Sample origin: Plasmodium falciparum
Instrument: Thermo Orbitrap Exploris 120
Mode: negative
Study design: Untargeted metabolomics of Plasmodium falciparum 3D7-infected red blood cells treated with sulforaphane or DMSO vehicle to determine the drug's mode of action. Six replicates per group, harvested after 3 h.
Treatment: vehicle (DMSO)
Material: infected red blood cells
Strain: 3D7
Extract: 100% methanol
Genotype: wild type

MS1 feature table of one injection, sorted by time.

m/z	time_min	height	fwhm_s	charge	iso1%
210.932	17.71	3.9e5	4	-	-
329.153	17.71	3.6e5	6	1	14
286.912	17.71	3.3e5	4	-	-
173.957	17.71	2.7e5	5	-	-
545.118	17.71	2.4e5	5	1	36
95.976	17.71	2.4e5	5	-	-
313.931	17.71	2.4e5	4	-	-
200.986	17.71	2.4e5	5	-	-
370.869	17.71	2.2e5	4	-	-
587.359	17.71	1.9e5	9	1	39
184.958	17.71	1.8e5	5	-	-
463.191	17.71	1.7e5	4	-	-
174.955	17.71	1.7e5	5	-	-
240.067	17.71	1.6e5	8	-	-
304.928	17.71	1.6e5	5	-	-
288.909	17.71	1.6e5	4	-	-
233.924	17.71	1.5e5	4	-	-
269.941	17.71	1.4e5	5	-	-
357.061	17.71	1.3e5	11	-	-
425.061	17.71	1.3e5	4	-	-
168.981	17.71	1.3e5	6	-	-
461.159	17.71	1.3e5	5	-	-
347.918	17.71	1.3e5	4	-	-
200.002	17.71	1.2e5	5	-	-
294.135	17.71	1.2e5	6	-	-
311.901	17.71	1.1e5	5	-	-
330.050	17.71	1.0e5	4	-	-
183.974	17.71	9.7e4	5	-	-
293.891	17.71	9.6e4	4	-	-
237.109	17.71	9.5e4	12	-	-
199.007	17.71	9.1e4	5	-	-
209.934	17.71	8.8e4	4	-	-
244.961	17.71	8.5e4	5	-	-
181.014	17.71	7.8e4	16	-	-
317.106	17.71	7.7e4	3	-	-
236.096	17.71	7.6e4	6	-	-
82.954	17.71	7.4e4	6	-	-
234.921	17.71	7.2e4	5	-	-
351.184	17.71	6.7e4	6	-	-
366.047	17.71	6.6e4	5	-	-
342.134	17.71	6.4e4	12	-	-
272.883	17.73	4.5e5	6	-	-
474.842	17.73	1.6e5	6	-	-
414.876	17.73	1.3e5	16	-	-
273.883	17.73	9.8e4	7	-	-
439.140	17.73	8.3e4	14	-	-
80.917	17.73	7.6e4	7	-	-
268.946	17.73	6.4e4	5	-	-
366.035	17.73	6.3e4	14	-	-
350.860	17.73	6.2e4	8	-	-
406.902	17.73	6.0e4	10	-	-
139.007	17.74	2.8e5	9	-	-
123.902	17.74	2.7e5	4	-	-
309.170	17.74	1.4e5	10	1	21
93.020	17.74	6.5e4	10	-	-
136.991	17.74	6.5e4	10	-	-
405.265	17.74	6.4e4	14	-	-
236.105	17.76	6.5e5	11	-	-
293.165	17.76	6.8e4	9	-	-
357.141	17.77	4.7e5	12	-	-
252.924	17.77	2.0e5	7	-	-
234.914	17.77	1.5e5	12	-	-
312.891	17.77	1.4e5	7	-	-
371.157	17.79	6.7e5	12	1	18
174.947	17.79	2.1e5	12	-	-
330.902	17.79	1.2e5	6	-	-
420.227	17.79	9.3e4	5	-	-
529.127	17.79	6.8e4	13	-	-
391.153	17.79	6.5e4	7	-	-
377.142	17.79	6.5e4	9	-	-
82.030	17.79	6.0e4	44	-	-
451.150	17.80	5.1e5	14	-	-
111.000	17.80	3.0e5	29	-	-
191.020	17.80	2.5e5	11	-	-
571.367	17.80	2.5e5	7	1	26
285.134	17.80	1.9e5	13	-	-
547.317	17.80	1.2e5	8	-	-
132.868	17.80	1.0e5	14	-	-
533.311	17.80	9.7e4	6	2	95
519.344	17.80	9.3e4	7	-	-
98.949	17.80	8.8e4	17	-	-
202.984	17.80	8.0e4	11	-	-
225.150	17.80	6.5e4	14	-	-
504.264	17.80	6.1e4	5	-	-
221.155	17.82	6.3e5	30	-	-
745.513	17.82	3.7e5	9	1	40
591.343	17.82	3.7e5	12	1	33
585.383	17.82	1.6e5	7	-	-
569.265	17.82	1.5e5	21	-	-
308.057	17.82	1.4e5	10	-	-
220.147	17.82	1.2e5	17	-	-
238.892	17.82	1.2e5	8	-	-
647.242	17.82	1.0e5	11	-	-
358.144	17.82	9.7e4	12	-	-
157.087	17.82	9.0e4	18	-	-
254.913	17.82	6.6e4	10	-	-
277.180	17.82	6.2e4	5	-	-
548.312	17.83	3.8e5	8	1	15
295.182	17.83	1.5e5	14	-	-
589.328	17.83	1.1e5	11	-	-
